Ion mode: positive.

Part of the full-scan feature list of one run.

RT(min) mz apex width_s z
8.67 550.626 7.7e3 5 1
8.67 403.239 4.1e3 3 1
8.67 349.183 3.8e3 59 1
8.67 220.023 6.1e3 19 -
8.68 164.114 3.2e3 3 -
8.69 248.055 4.5e3 33 -
8.69 810.596 3.2e3 3 1
8.70 766.566 4.6e3 15 -
8.70 163.098 4.1e3 103 -
8.70 235.043 3.4e3 23 -
8.70 149.082 4.8e3 115 -
8.72 217.104 9.9e3 13 -
8.75 321.315 2.2e4 3 1
8.75 338.673 1.1e4 2 -
8.75 220.026 5.8e3 7 -
8.76 303.303 3.7e3 3 -
8.81 785.585 4.0e3 44 -
8.81 681.497 3.3e3 3 2
8.83 659.478 4.6e3 3 2
8.83 164.117 3.3e3 64 -
8.83 661.958 3.2e3 3 2
8.84 312.325 1.3e4 4 1
8.84 732.552 7.2e3 39 -
8.84 248.055 3.7e3 19 -
8.84 754.536 3.6e3 17 -
8.84 637.468 4.3e3 3 2
8.84 236.070 3.9e3 3 -
8.84 639.945 3.2e3 3 2
8.85 615.458 4.6e3 3 2
8.86 441.296 7.3e3 7 1
8.86 617.932 3.8e3 3 2
8.87 593.442 4.6e3 3 2
8.87 419.314 3.8e3 6 -
8.87 595.919 3.6e3 3 2
8.88 571.427 5.0e3 3 2
8.88 573.908 4.1e3 3 2
8.88 236.073 3.9e3 3 -
8.88 359.237 3.6e3 10 -
8.89 571.434 4.3e3 3 2
8.90 549.420 4.1e3 3 2
8.91 520.509 1.8e4 8 1
8.91 560.500 1.0e4 8 1
8.91 549.413 4.1e3 3 2
8.91 551.889 3.8e3 3 1
8.93 527.399 4.1e3 3 2
8.93 529.885 3.9e3 2 2
8.93 444.329 3.8e3 83 1
8.94 507.867 3.5e3 3 2
8.94 505.392 3.5e3 3 2
8.95 220.026 4.9e3 2 -
8.98 217.104 7.7e3 3 -
9.00 310.313 6.4e3 3 -
9.00 316.926 5.2e3 1 -
9.00 382.316 4.5e3 2 -
9.00 132.054 4.3e3 2 -
9.01 220.023 5.2e3 7 1
9.01 781.553 4.8e3 46 -
9.02 147.931 1.9e4 68 -
9.02 189.113 3.4e3 48 -
9.03 733.553 3.1e3 20 -
9.09 229.139 6.3e3 5 -
9.11 188.957 3.4e3 61 -
9.12 229.142 5.7e3 3 -
9.13 248.059 3.2e3 3 -
9.15 217.107 7.6e3 4 -
9.16 190.958 3.2e3 66 -
9.17 780.548 1.1e4 48 -
9.18 220.026 4.9e3 8 -
9.21 102.091 3.3e3 29 -
9.22 248.055 3.1e3 4 -
9.26 236.073 3.4e3 8 1
9.28 359.237 3.2e3 8 -
9.29 229.142 6.2e3 3 -
9.30 359.242 3.4e3 3 -
9.32 220.023 4.8e3 4 -
9.32 581.372 3.2e3 2 -
9.36 229.142 6.5e3 3 -
9.37 806.564 3.1e3 20 -
9.37 732.551 3.1e3 21 1
9.38 220.026 4.6e3 4 -
9.43 532.382 4.9e3 3 -
9.43 236.073 3.7e3 10 -
9.43 581.371 4.1e3 3 -
9.46 429.369 4.8e3 4 1
9.46 359.237 3.5e3 9 -
9.50 209.202 2.2e4 2 -
9.50 284.297 2.0e4 2 -
9.50 316.931 9.3e3 2 -
9.50 167.994 8.0e3 2 -
9.50 280.097 6.6e3 2 -
9.50 140.999 4.6e3 2 -
9.50 382.315 3.3e3 1 -
9.50 122.096 3.3e3 4 -
9.51 361.236 4.4e3 3 -
9.51 165.115 4.0e3 4 -
9.52 149.931 1.9e4 72 -
9.52 185.115 6.0e3 51 -
9.52 359.240 5.2e3 44 -
9.52 229.139 7.8e3 7 -
9.52 357.137 3.6e3 55 1
9.53 576.410 5.2e3 49 -
9.53 220.026 5.2e3 7 -
9.53 279.092 9.8e3 3 -
9.53 248.055 3.2e3 26 -
9.56 553.628 7.3e3 3 1
9.56 569.366 4.0e3 5 1
9.56 361.231 3.4e3 3 -
9.58 220.023 5.4e3 2 -
9.62 220.026 4.9e3 4 -
9.67 220.023 4.9e3 2 1
9.68 405.256 8.9e3 2 -
9.68 139.096 3.1e3 29 -
9.72 220.026 5.1e3 4 -
9.73 229.139 7.6e3 9 -
9.74 429.373 5.9e3 5 1
9.78 248.055 3.5e3 8 -
9.79 361.234 4.3e3 14 -
9.85 229.142 7.2e3 5 -
9.85 220.023 5.1e3 3 -
9.88 220.026 5.3e3 2 -
9.89 416.364 3.6e3 5 1
9.92 220.023 4.6e3 2 -
9.95 185.116 5.7e3 8 -
9.97 236.070 4.5e3 2 -
10.00 137.107 4.4e3 63 -
10.00 209.200 1.6e4 2 -
10.00 338.342 1.1e4 1 -
10.00 141.000 9.0e3 1 -
10.00 280.100 7.8e3 1 1
10.00 310.310 7.5e3 1 -
10.00 167.995 6.9e3 3 -
10.00 316.929 6.6e3 2 -
10.01 236.073 5.6e3 4 -
10.01 220.023 5.2e3 10 -
10.01 494.317 3.6e3 35 -
10.01 230.141 3.1e3 8 -
10.01 229.139 8.8e3 12 -
10.01 758.567 5.6e3 23 -
10.01 124.202 4.3e3 65 -
10.02 279.092 1.1e4 43 -
10.04 620.436 4.0e3 65 -
10.04 164.117 3.2e3 18 -
10.04 406.263 3.2e3 41 -
10.04 532.384 6.5e3 39 -
10.08 189.114 3.7e3 43 -
10.09 229.142 8.4e3 5 -
10.12 780.552 4.6e3 6 -
10.12 248.055 3.4e3 21 -
10.12 164.120 3.1e3 2 -
10.14 625.390 3.2e3 48 -
10.14 488.363 4.5e3 2 -
10.15 558.484 5.3e3 5 1
10.15 518.493 3.1e3 5 1
10.18 229.142 8.2e3 3 -
10.19 236.073 5.7e3 8 -
10.21 445.366 3.9e3 5 1
10.22 123.091 1.3e4 166 -
10.25 247.167 3.5e3 34 -
10.26 229.139 8.8e3 11 -
10.27 220.026 5.0e3 2 -
10.36 185.114 6.7e3 33 -
10.38 220.026 4.4e3 4 -
10.41 532.384 5.0e3 13 1
10.43 229.139 7.2e3 5 -
10.44 248.055 3.2e3 7 1
10.44 236.073 5.5e3 4 -
10.45 236.070 5.7e3 16 -
10.48 220.026 5.1e3 4 1
10.49 164.116 3.3e3 23 -
10.50 370.356 1.4e4 2 -
10.50 312.327 1.2e4 3 -
10.50 338.344 1.1e4 1 1
10.50 310.313 9.3e3 2 -
10.50 141.000 9.0e3 2 -
10.50 316.933 5.1e3 2 -
10.51 111.091 1.4e4 79 -
10.51 150.102 7.0e3 16 -
10.51 274.273 4.0e3 7 -
10.53 97.075 9.1e3 5 -
10.56 279.092 9.0e3 3 -
10.57 437.195 7.1e3 5 1
10.58 149.931 1.3e4 3 -
10.58 121.966 1.1e4 2 -
10.58 229.139 1.1e4 3 -
10.58 218.148 7.2e3 4 -
10.58 326.876 7.1e3 3 -
10.58 62.931 3.4e3 2 -
10.58 106.059 2.3e4 1 -
10.58 669.416 2.3e4 2 1
10.58 361.235 2.2e4 3 -
10.58 359.239 1.6e4 3 -
10.58 217.104 1.4e4 7 -
10.58 713.443 1.1e4 2 -
10.58 138.102 9.4e3 144 -
10.58 425.214 7.5e3 2 1
10.58 447.902 5.7e3 2 -
10.58 204.123 5.4e3 2 -
10.58 488.357 4.6e3 5 -
10.58 463.216 4.5e3 2 -
10.58 243.941 4.2e3 4 -
10.58 175.098 3.1e3 8 -
10.59 148.086 1.3e4 2 -
10.59 532.381 8.0e3 4 -
10.59 189.114 7.4e3 5 -
10.59 207.125 5.2e3 2 -
10.59 162.102 5.1e3 16 -
10.59 191.129 4.5e3 6 -
10.59 190.107 4.0e3 7 -
10.59 479.251 3.5e3 2 -
10.59 309.089 1.2e4 2 -
10.59 163.099 1.0e4 2 -
10.59 213.112 4.0e3 2 -
10.60 721.473 1.8e4 2 1
10.60 858.587 1.8e4 2 -
10.60 437.238 1.7e4 2 -
10.60 818.592 1.6e4 2 -
10.60 723.493 1.2e4 2 -
10.60 747.484 9.0e3 2 -
10.60 544.333 8.0e3 2 -
10.60 738.526 5.1e3 2 -
10.60 311.086 4.8e3 1 -
10.60 866.512 4.4e3 2 -
10.60 844.533 2.3e4 2 -
10.60 385.902 2.2e4 1 -
10.60 390.769 2.0e4 2 2
10.60 494.807 2.0e4 2 -
10.60 751.046 2.0e4 2 -
10.60 750.040 1.9e4 1 -
10.60 797.514 1.9e4 2 -
10.60 404.783 1.8e4 2 -
10.60 416.782 1.5e4 1 -
10.60 764.052 1.4e4 1 -
10.60 868.532 1.4e4 2 -
10.60 218.911 1.2e4 2 -
10.60 216.950 1.1e4 2 -
10.60 763.602 1.1e4 2 -
10.60 223.990 1.1e4 5 -
10.60 406.285 1.0e4 2 -
10.60 370.248 5.4e3 2 -
10.60 859.609 4.8e3 2 -
10.60 802.513 4.5e3 2 -
10.61 426.319 2.3e4 2 2
10.61 502.324 2.2e4 2 1
10.61 464.749 2.2e4 2 -
10.61 689.553 2.1e4 2 1
10.61 731.601 1.9e4 2 -
10.61 370.748 1.8e4 2 -
10.61 381.741 1.8e4 2 2
10.61 362.238 1.7e4 2 -
10.61 143.980 1.5e4 2 -
10.61 364.261 1.5e4 2 -
10.61 577.513 1.5e4 2 1
10.61 476.308 1.5e4 3 -
10.61 777.548 1.5e4 2 2
10.61 476.753 1.3e4 2 -
10.61 594.481 1.3e4 2 -
10.61 735.584 1.2e4 2 -
10.61 337.202 1.2e4 2 -
10.61 331.844 1.1e4 2 -
10.61 838.625 1.1e4 2 -
10.61 385.282 1.1e4 2 -
10.61 384.786 1.0e4 1 -
10.61 339.287 1.0e4 3 -
10.61 423.767 1.0e4 2 -
10.61 472.728 9.7e3 2 2
10.61 828.532 9.5e3 3 1
10.61 343.786 9.5e3 2 -
10.61 450.733 9.2e3 2 -
10.61 372.750 8.8e3 2 -
10.61 701.553 8.4e3 2 -
10.61 360.221 7.5e3 2 -
10.61 360.843 7.4e3 2 -
10.61 749.521 7.1e3 2 -
10.61 599.500 7.0e3 3 -
10.61 464.348 7.0e3 1 -
10.61 373.259 7.0e3 2 -
10.61 437.785 6.6e3 2 -
10.61 489.752 6.5e3 2 -
10.61 490.363 6.4e3 2 -
10.61 548.405 6.3e3 2 -
10.61 475.210 6.2e3 2 -
10.61 377.764 6.2e3 2 -
10.61 456.762 6.2e3 2 -
10.61 294.158 5.8e3 2 -
10.61 293.177 5.4e3 2 -
10.61 372.873 4.9e3 2 -
10.61 529.732 4.7e3 2 -
10.61 312.917 4.2e3 3 -
10.61 303.216 4.1e3 2 -
10.61 394.244 3.9e3 2 -
10.61 603.532 1.9e4 3 1
10.61 100.956 1.9e4 3 -
10.61 372.268 1.6e4 3 -
10.61 577.520 1.6e4 3 1
10.61 575.498 1.5e4 2 -
10.61 379.250 1.4e4 2 2
10.61 394.749 1.3e4 2 2
10.61 407.758 1.3e4 2 2
10.61 288.920 1.3e4 8 -
10.61 242.913 1.2e4 3 -
10.61 347.817 1.2e4 9 -
10.61 335.166 1.2e4 2 -
10.61 299.886 1.2e4 3 -
10.61 601.517 1.1e4 3 -
10.61 471.722 1.1e4 2 -
10.61 605.549 9.8e3 3 -
10.61 421.229 8.8e3 1 -
10.61 490.811 8.4e3 2 -
10.61 361.271 7.6e3 2 -
10.61 407.253 7.4e3 2 -
10.61 576.509 6.4e3 3 -
10.61 395.752 6.3e3 3 -
10.61 173.929 6.0e3 10 -
10.61 462.821 5.5e3 2 -
10.61 472.233 5.4e3 2 -
10.61 300.893 4.2e3 2 -
10.61 435.316 3.2e3 3 -
10.61 102.954 3.2e3 3 -
10.62 627.531 1.8e4 3 1
10.62 167.985 1.2e4 3 -
10.62 303.882 8.2e3 8 -
10.62 265.900 7.8e3 7 -
10.62 925.504 5.7e3 3 -
10.62 505.235 5.0e3 3 -
10.62 132.902 4.4e3 5 -
10.62 135.991 4.1e3 4 -
10.62 419.754 3.7e3 2 -
10.62 434.305 3.6e3 2 -
10.62 124.957 1.6e4 4 -
10.62 248.900 1.0e4 11 -
10.62 463.258 9.0e3 3 -
10.62 263.882 3.5e3 2 -
10.63 369.350 1.8e4 4 1
10.63 126.970 1.2e4 3 -
10.63 231.138 7.1e3 5 -
10.63 108.962 5.8e3 6 -
10.63 266.935 5.6e3 3 -
10.63 245.914 5.6e3 6 -
10.63 945.394 5.5e3 1 -
10.63 184.984 5.1e3 5 -
10.63 100.511 4.8e3 2 -
10.63 177.955 4.1e3 1 -
10.63 115.963 1.8e4 6 -
10.63 133.927 1.3e4 3 -
10.63 91.505 1.1e4 5 -
10.63 165.113 8.6e3 5 -
10.63 99.512 8.5e3 6 -
10.63 186.955 8.3e3 7 -
10.63 197.915 8.3e3 3 -
10.63 261.891 7.5e3 3 -
10.63 117.958 6.1e3 5 -
10.63 149.082 5.9e3 6 -
10.63 189.111 5.0e3 2 -
10.63 209.936 4.7e3 2 -
10.64 247.167 1.9e4 4 1
10.64 184.002 1.7e4 9 -
10.64 163.096 8.7e3 6 -
10.64 156.985 7.2e3 5 -
10.64 237.862 6.3e3 2 -
10.64 201.974 5.8e3 3 -
10.64 243.919 5.2e3 5 -
10.64 215.924 5.0e3 9 -
10.64 293.855 3.7e3 4 -
10.64 204.888 3.6e3 5 -
10.64 125.082 1.3e4 6 -
10.64 98.512 8.5e3 21 -
10.64 272.933 8.2e3 3 -
10.64 231.904 7.0e3 5 -
10.64 101.952 5.0e3 3 -
10.64 100.509 4.1e3 4 -
10.64 69.994 3.5e3 4 -
10.65 68.994 1.2e4 15 -
10.65 280.887 4.3e3 3 -
10.65 99.986 3.5e3 4 -
10.66 111.983 1.8e4 16 -
10.66 278.891 1.1e4 6 -
10.66 136.463 4.2e3 8 -
10.66 275.888 1.5e4 10 -
10.66 258.887 1.2e4 30 -
10.66 61.008 1.1e4 8 -
10.66 149.956 6.6e3 8 -
10.67 118.065 1.3e4 11 -
10.67 56.966 4.2e3 13 -
10.67 262.919 4.0e3 4 -
10.68 189.962 4.5e3 7 -
10.68 112.956 2.3e4 14 -
10.68 156.041 7.1e3 11 2
10.68 129.953 6.0e3 41 -
10.68 244.946 5.3e3 12 -
10.68 372.869 3.2e3 8 -
10.69 392.815 1.1e4 7 1
10.69 89.941 4.5e3 12 -
10.69 216.950 3.2e3 6 -
10.69 167.013 2.2e4 16 -
10.69 260.922 2.1e4 4 -
10.69 73.532 5.1e3 10 -
10.69 168.024 4.2e3 14 -
10.69 257.975 4.1e3 2 -
10.70 123.040 1.6e4 15 -
10.70 176.971 7.8e3 18 -
